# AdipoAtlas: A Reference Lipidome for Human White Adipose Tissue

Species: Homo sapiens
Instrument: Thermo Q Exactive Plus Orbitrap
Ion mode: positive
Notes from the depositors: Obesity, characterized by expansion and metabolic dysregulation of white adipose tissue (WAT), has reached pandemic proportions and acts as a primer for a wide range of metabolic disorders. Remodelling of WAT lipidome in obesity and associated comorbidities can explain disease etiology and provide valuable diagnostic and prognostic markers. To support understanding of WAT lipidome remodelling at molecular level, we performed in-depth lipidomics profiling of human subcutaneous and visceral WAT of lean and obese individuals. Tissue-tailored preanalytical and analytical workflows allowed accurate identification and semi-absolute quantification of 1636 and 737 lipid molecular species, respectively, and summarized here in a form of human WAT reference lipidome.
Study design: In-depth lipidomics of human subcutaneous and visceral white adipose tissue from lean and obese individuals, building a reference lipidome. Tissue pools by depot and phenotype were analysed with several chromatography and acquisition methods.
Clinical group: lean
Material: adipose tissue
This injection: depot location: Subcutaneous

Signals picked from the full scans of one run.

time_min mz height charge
7.82 721.540 3.4e5 2
7.82 401.762 3.1e5 -
7.82 176.142 2.6e5 -
7.82 763.550 2.5e5 2
7.83 400.764 8.8e5 2
7.83 370.257 5.4e5 2
7.83 459.268 2.2e5 -
7.84 392.280 1.0e6 2
7.84 442.229 7.7e5 -
7.84 724.544 5.0e5 -
7.84 732.037 3.8e5 -
7.84 1073.832 3.2e5 2
7.84 692.569 3.2e5 -
7.85 159.970 1.2e6 -
7.85 851.545 3.7e5 1
7.85 715.540 3.4e5 2
7.85 428.374 2.0e6 1
7.85 703.534 4.1e5 -
7.85 364.257 3.8e5 -
7.85 728.566 2.2e5 -
7.86 158.013 1.1e6 -
7.86 175.985 8.3e5 -
7.86 518.318 7.8e5 -
7.86 723.540 7.7e5 -
7.86 214.095 4.7e5 -
7.86 555.354 2.2e5 2
7.87 711.541 9.0e5 1
7.87 573.708 6.1e5 3
7.87 687.545 2.9e5 1
7.88 852.047 3.3e5 -
7.89 721.586 5.4e5 1
7.89 377.762 4.0e5 2
7.89 708.532 4.0e5 2
7.89 636.497 3.2e5 1
7.90 357.249 7.5e5 2
7.90 612.737 2.4e5 -
7.92 158.154 6.7e5 -
7.92 553.830 2.4e5 2
7.93 697.526 2.1e6 1
7.93 673.528 9.0e5 1
7.93 518.819 4.8e5 -
7.94 661.528 8.0e5 1
7.94 262.982 4.7e5 -
7.94 837.682 3.6e5 -
7.94 713.500 3.6e5 1
7.95 414.358 4.1e5 1
7.95 486.255 3.4e5 1
7.96 424.342 2.0e6 1
7.96 508.377 1.5e6 1
7.96 603.394 4.6e5 -
7.96 694.517 3.2e5 2
7.97 280.954 2.8e5 -
7.98 719.570 1.6e6 1
7.98 343.233 1.1e6 2
7.99 685.468 1.1e6 1
7.99 363.747 7.5e5 2
7.99 372.733 3.7e5 -
7.99 666.486 2.9e5 2
7.99 355.758 2.7e5 -
8.00 563.848 3.4e5 -
8.00 717.555 2.8e5 1
8.00 568.340 2.6e5 1
8.01 506.361 1.7e6 1
8.03 198.989 3.8e5 -
8.04 603.059 4.8e5 -
8.04 544.340 2.3e6 1
8.04 494.361 4.9e5 1
8.04 566.322 3.5e5 -
8.05 158.013 1.6e6 -
8.05 398.327 1.5e6 1
8.05 180.979 1.3e6 -
8.05 158.973 8.1e5 -
8.06 603.728 2.6e5 -
8.06 198.951 2.2e5 -
8.07 547.358 2.9e5 -
8.10 236.072 3.1e5 -
8.10 386.327 3.1e5 1
8.10 170.129 2.8e5 -
8.10 165.051 2.0e6 -
8.10 502.327 1.2e6 1
8.10 184.073 1.1e6 1
8.10 546.355 1.0e6 -
8.10 518.302 3.6e5 1
8.10 586.835 2.6e5 2
8.11 528.394 1.3e6 -
8.11 567.356 7.9e5 1
8.11 167.049 3.9e5 -
8.13 506.325 3.0e5 -
8.14 585.360 1.2e6 -
8.14 370.296 9.7e5 1
8.14 284.177 3.4e5 -
8.14 560.312 3.1e5 -
8.14 874.060 2.2e5 -
8.16 159.970 1.7e6 -
8.16 388.218 4.4e5 1
8.17 552.402 2.4e5 1
8.17 233.915 2.4e5 -
8.17 588.384 5.5e5 3
8.17 510.356 4.1e5 1
8.18 214.095 5.0e5 -
8.19 372.311 1.2e6 1
8.19 572.371 3.8e5 1
8.19 235.913 2.4e5 -
8.20 478.330 2.7e5 1
8.21 589.053 3.4e5 -
8.22 568.340 1.3e6 1
8.22 550.387 6.9e5 1
8.22 541.334 2.4e5 -
8.23 184.073 9.8e5 -
8.23 368.280 2.7e5 1
8.24 540.331 1.2e6 2
8.24 534.296 7.8e5 1
8.24 280.092 5.2e5 -
8.25 258.110 1.4e6 1
8.26 566.322 1.9e6 1
8.26 570.356 6.7e5 1
8.27 486.255 1.4e6 1
8.27 562.328 8.6e5 -
8.27 491.210 4.0e5 1
8.27 582.296 3.8e5 1
8.28 158.013 1.5e6 -
8.28 608.848 2.3e5 2
8.30 529.376 2.9e5 -
8.30 622.340 2.4e5 -
8.30 545.859 2.3e5 -
8.30 494.325 1.1e6 1
8.31 1074.745 5.1e5 1
8.31 618.403 3.2e5 -
8.31 563.331 2.7e5 -
8.31 612.403 2.4e5 -
8.31 542.354 2.3e5 -
8.32 159.970 1.8e6 -
8.32 482.325 1.1e6 1
8.32 214.085 4.8e5 -
8.32 617.734 3.8e5 -
8.32 594.486 2.9e5 1
8.32 284.679 2.5e5 -
8.33 548.372 6.7e5 2
8.33 1079.774 6.7e5 1
8.33 627.368 6.7e5 1
8.33 1072.730 5.1e5 1
8.33 423.163 4.4e5 -
8.33 544.851 4.1e5 -
8.33 280.655 3.8e5 -
8.33 289.660 2.3e5 -
8.34 430.265 8.3e5 1
8.34 550.375 5.7e5 -
8.34 385.207 4.7e5 1
8.34 620.324 2.6e5 1
8.34 1057.791 2.5e5 1
8.35 407.189 2.1e6 1
8.35 284.177 6.8e5 -
8.35 171.149 5.9e5 -
8.35 177.055 5.8e5 -
8.35 293.182 5.3e5 2
8.35 587.453 4.1e5 1
8.35 618.069 4.1e5 -
8.36 567.356 1.9e6 1
8.36 429.171 4.6e5 -
8.36 158.013 1.6e6 -
8.36 560.312 8.1e5 1
8.36 592.471 2.8e5 1
8.36 532.337 2.2e5 -
8.37 510.356 1.8e6 1
8.39 158.154 7.1e5 -
8.39 344.280 5.7e5 1
8.40 342.264 2.6e5 -
8.42 558.296 9.1e5 1
8.42 508.340 4.5e5 1
8.42 468.309 4.1e5 1
8.42 279.647 4.0e5 2
8.42 1046.714 3.5e5 1
8.42 530.281 2.4e5 1
8.43 594.308 9.8e5 1
8.43 1037.655 4.4e5 1
8.43 740.398 2.8e5 -
8.43 578.330 2.4e5 1
8.44 1013.655 1.4e6 1
8.44 515.314 6.8e5 2
8.44 554.394 5.3e5 1
8.44 276.653 5.3e5 2
8.44 991.673 3.2e5 1
8.44 314.020 2.9e5 -
8.44 528.840 2.6e5 -
8.45 585.861 3.6e5 -
8.46 267.647 3.5e5 2
8.46 478.330 2.5e5 1
8.47 288.160 2.6e5 -
8.48 607.373 1.2e6 -
8.48 607.875 4.1e5 -
8.48 528.339 4.0e5 -
8.49 516.307 7.6e5 1
8.50 214.085 6.4e5 -
8.50 603.394 4.3e5 3
8.52 504.306 5.7e5 1
8.55 158.973 7.5e5 1
8.55 214.096 4.1e5 -
8.57 603.059 4.1e5 -
8.59 211.013 8.8e5 -
8.60 632.410 2.6e5 -
